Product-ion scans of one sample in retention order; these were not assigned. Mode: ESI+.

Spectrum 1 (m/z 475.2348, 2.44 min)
MZ	rel. int.
70.067	4.4
104.055	5.0
153.067	8.6
159.089	4.4
171.078	18.6
219.082	27.1
229.158	100.0
230.165	8.9

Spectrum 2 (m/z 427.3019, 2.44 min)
MZ	rel. int.
70.065	4.9
86.099	19.5
116.072	24.3
138.103	5.2
169.135	74.9
183.150	64.0
185.166	14.3
186.163	5.4
197.128	41.9
198.129	8.4
211.146	80.5
212.148	7.4
213.160	7.8
215.141	100.0
216.142	6.5
310.215	14.4
312.190	6.2

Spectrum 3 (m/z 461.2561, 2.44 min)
MZ	rel. int.
70.065	20.4
104.053	9.0
116.065	5.1
157.098	21.3
169.136	26.6
189.097	5.1
205.105	25.8
213.119	6.1
217.123	6.7
229.158	100.0
230.155	7.4
251.129	5.5
263.145	70.2
264.144	7.9
348.185	6.1
360.194	56.9
361.193	23.9
442.106	6.3

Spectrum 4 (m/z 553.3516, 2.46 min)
MZ	rel. int.
167.083	8.8
183.150	14.5
184.110	8.0
195.079	5.8
211.145	17.2
212.105	26.5
229.158	100.0
230.160	11.2
239.142	5.3
267.137	6.6
308.165	4.5
309.149	14.3
325.189	20.9
326.181	6.5
343.200	8.7
440.251	16.6

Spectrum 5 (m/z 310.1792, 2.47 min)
MZ	rel. int.
70.064	20.1
104.051	27.1
120.082	27.6
129.106	15.6
130.088	8.6
147.113	33.3
148.113	11.8
153.102	25.5
181.093	11.8
207.107	9.4
216.100	9.6
217.134	56.8
226.160	20.4
228.113	8.6
244.170	100.0
245.161	11.3
277.154	9.9
300.168	19.3

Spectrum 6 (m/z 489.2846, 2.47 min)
MZ	rel. int.
70.065	6.5
116.069	15.9
136.077	30.7
183.151	39.3
211.145	72.8
212.153	9.9
217.133	10.6
229.153	16.2
233.132	100.0
234.130	9.2
245.131	40.6
261.125	39.6
262.121	10.9
263.139	35.5
264.142	5.7
279.138	26.4
374.210	7.2
376.190	13.9

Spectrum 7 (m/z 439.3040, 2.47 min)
MZ	rel. int.
86.094	5.9
98.060	5.3
116.074	5.8
183.150	39.9
211.146	36.7
212.149	4.6
229.156	100.0
230.156	4.1
326.210	56.4
327.212	10.0

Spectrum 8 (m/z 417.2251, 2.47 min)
MZ	rel. int.
70.064	9.6
86.100	5.5
110.076	5.4
116.074	7.3
120.079	13.0
127.089	48.0
135.079	5.9
155.083	100.0
156.089	8.9
213.122	8.8
217.137	12.0
234.095	7.8
245.125	6.4
263.140	20.3
274.160	8.8
275.173	5.8
302.143	9.9
360.201	5.5

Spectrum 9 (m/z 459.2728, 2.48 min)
MZ	rel. int.
70.068	6.3
126.060	4.1
169.138	24.9
195.114	5.0
197.130	22.5
229.160	6.7
245.128	5.0
263.142	100.0
264.146	14.7
348.196	4.9
360.195	63.4
361.200	11.4

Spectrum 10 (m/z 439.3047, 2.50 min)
MZ	rel. int.
70.066	8.6
86.097	5.8
183.151	33.4
211.146	25.8
229.158	100.0
230.160	7.9
326.210	58.2
327.213	9.2

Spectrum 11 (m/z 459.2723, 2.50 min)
MZ	rel. int.
70.065	13.3
98.063	4.6
169.135	30.3
195.114	4.6
197.130	19.5
229.153	6.5
263.141	100.0
264.142	13.2
348.190	8.1
360.194	49.8
361.203	8.5

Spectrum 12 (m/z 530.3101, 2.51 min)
MZ	rel. int.
120.082	7.2
127.092	24.8
130.067	8.2
155.081	36.9
166.065	7.0
183.150	9.3
217.139	20.1
229.158	100.0
230.159	18.7
245.132	6.6
274.149	9.1
284.135	24.1
286.179	16.1
287.187	9.6
302.154	9.3
376.232	8.0
383.230	14.9
384.232	9.8

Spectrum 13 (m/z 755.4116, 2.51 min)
MZ	rel. int.
167.082	4.9
184.107	7.4
195.077	6.1
211.157	4.0
212.107	35.5
213.113	5.9
229.158	100.0
230.156	9.9
309.147	5.1
316.151	5.3
326.176	6.6
343.196	8.2
413.205	5.2
440.251	71.2
441.252	14.1
527.242	5.4

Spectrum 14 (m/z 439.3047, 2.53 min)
MZ	rel. int.
70.067	7.6
86.098	7.3
98.062	6.9
126.055	4.1
183.151	37.6
211.145	31.0
229.157	100.0
230.160	10.2
326.210	62.0
327.211	12.9

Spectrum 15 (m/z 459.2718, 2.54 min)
MZ	rel. int.
98.062	5.8
126.053	4.0
169.135	32.2
170.139	4.7
197.131	19.8
229.159	4.9
263.142	100.0
264.145	21.2
360.192	68.2
361.196	16.1

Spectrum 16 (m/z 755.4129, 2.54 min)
MZ	rel. int.
86.099	5.0
167.083	8.8
184.109	12.2
195.077	4.9
212.105	59.3
213.108	8.1
229.158	100.0
230.158	11.3
309.147	8.7
316.149	6.1
325.193	4.8
326.175	4.4
343.200	6.5
413.208	5.6
440.253	66.4
441.256	16.0
510.219	5.2
527.246	5.8

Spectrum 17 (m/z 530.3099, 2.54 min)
MZ	rel. int.
70.067	9.7
120.079	5.9
127.088	10.1
155.082	23.0
156.084	7.4
171.114	7.1
183.151	8.9
217.137	28.8
218.134	5.7
224.062	4.7
229.157	100.0
230.159	8.9
245.132	24.9
246.134	5.5
284.127	5.9
286.177	13.1
302.155	4.6
383.227	14.2

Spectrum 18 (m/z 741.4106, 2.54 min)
MZ	rel. int.
155.080	41.1
183.149	39.1
211.145	17.1
217.135	25.2
230.116	100.0
240.171	23.0
245.130	38.1
252.135	42.3
302.152	13.9
303.149	14.7
337.223	61.1
338.227	17.3
365.224	50.6
370.210	14.3
484.289	68.5
512.285	96.2
513.292	36.9
594.322	19.3

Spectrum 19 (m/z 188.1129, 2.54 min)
MZ	rel. int.
118.065	5.9
130.067	12.5
144.046	4.9
149.069	5.1
158.060	4.4
159.067	82.2
160.075	10.0
172.079	6.8
173.080	7.0
188.110	100.0

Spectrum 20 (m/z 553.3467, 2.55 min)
MZ	rel. int.
86.100	9.2
167.061	5.8
183.151	16.6
200.136	8.5
210.164	8.1
211.145	9.9
213.123	7.9
228.135	10.1
229.156	100.0
230.164	9.2
244.128	6.8
245.112	8.5
251.150	6.7
267.134	7.8
326.208	56.5
327.211	17.4
344.175	11.2
440.242	10.8

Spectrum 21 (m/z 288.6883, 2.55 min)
MZ	rel. int.
70.064	6.7
83.063	8.8
91.054	5.8
95.057	6.0
110.074	100.0
116.073	16.0
123.062	7.1
131.064	7.1
141.063	5.4
146.026	7.3
150.106	6.9
158.062	11.9
178.133	26.2
198.134	5.2
223.157	34.8
224.148	5.4
234.163	5.2
251.152	19.6

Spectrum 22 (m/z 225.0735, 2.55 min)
MZ	rel. int.
95.063	4.6
125.035	9.4
152.054	9.9
153.054	8.1
179.063	100.0
180.068	16.2
181.072	5.1
207.059	36.7
208.064	11.1

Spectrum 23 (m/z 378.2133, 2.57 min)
MZ	rel. int.
70.066	43.1
86.099	54.3
115.051	14.2
120.079	12.7
125.071	20.8
157.062	19.7
166.091	19.1
167.083	62.4
175.074	20.8
183.144	24.0
195.076	22.3
201.124	18.5
203.067	27.3
212.105	43.3
213.108	18.0
229.156	100.0
230.163	22.1
309.146	37.5

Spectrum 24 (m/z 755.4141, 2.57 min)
MZ	rel. int.
86.097	5.0
167.084	7.6
184.110	8.8
195.080	8.9
203.068	4.3
212.105	60.8
213.107	5.2
229.155	100.0
230.160	15.6
309.148	5.7
316.154	7.1
326.175	4.2
343.203	8.9
413.204	5.4
423.224	5.8
440.251	74.7
441.255	15.4
527.250	4.2

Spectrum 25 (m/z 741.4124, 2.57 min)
MZ	rel. int.
155.082	29.5
183.148	29.6
188.139	10.2
217.133	22.8
230.116	100.0
240.174	18.2
245.132	16.0
252.134	15.6
284.143	17.1
302.151	24.1
337.225	55.6
365.218	41.7
366.229	17.6
440.250	10.5
484.289	61.1
512.289	56.2
513.297	21.4
594.337	12.9

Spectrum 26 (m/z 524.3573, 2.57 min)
MZ	rel. int.
70.069	7.9
86.100	8.6
116.071	6.4
169.134	100.0
170.138	10.4
183.149	6.2
185.168	40.1
197.130	85.4
198.131	11.5
211.149	6.4
213.160	29.7
215.140	13.9
229.154	11.3
230.170	4.7
310.210	16.4
311.218	7.6
312.195	12.4
326.210	11.8

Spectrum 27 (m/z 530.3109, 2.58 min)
MZ	rel. int.
70.064	4.9
116.073	6.9
120.087	4.6
127.088	16.6
155.082	23.4
169.096	4.9
171.113	4.1
217.134	24.2
229.156	100.0
230.158	15.2
245.131	12.2
246.129	4.4
263.143	4.2
284.138	4.3
286.174	12.1
302.160	5.0
383.232	14.3
384.233	5.2

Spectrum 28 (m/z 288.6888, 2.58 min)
MZ	rel. int.
68.051	10.2
83.063	13.4
86.094	9.4
93.048	8.7
95.063	12.9
110.073	95.0
111.073	14.4
116.072	24.8
178.134	100.0
179.137	18.4
203.081	8.7
204.073	7.2
206.124	8.9
223.157	95.6
224.157	20.3
231.095	9.9
251.148	34.0
252.154	7.4

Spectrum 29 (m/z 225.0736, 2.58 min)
MZ	rel. int.
128.046	4.6
130.045	12.0
146.057	6.0
152.053	4.1
153.048	14.5
171.055	6.0
172.039	5.3
179.062	100.0
180.064	34.5
181.068	8.5
182.090	6.7
197.074	15.4
207.056	64.8
208.056	5.1

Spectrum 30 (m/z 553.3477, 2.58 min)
MZ	rel. int.
70.064	6.4
155.123	5.1
183.147	8.9
200.143	13.9
201.124	4.9
211.147	6.4
214.109	4.6
228.133	7.0
229.155	77.8
230.155	7.1
247.125	5.9
263.138	6.5
325.184	9.6
326.207	100.0
327.216	19.0
328.217	4.1
344.184	17.2
360.197	4.3

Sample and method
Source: Pseudomonas aeruginosa
Mass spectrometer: microTOF LC
Sample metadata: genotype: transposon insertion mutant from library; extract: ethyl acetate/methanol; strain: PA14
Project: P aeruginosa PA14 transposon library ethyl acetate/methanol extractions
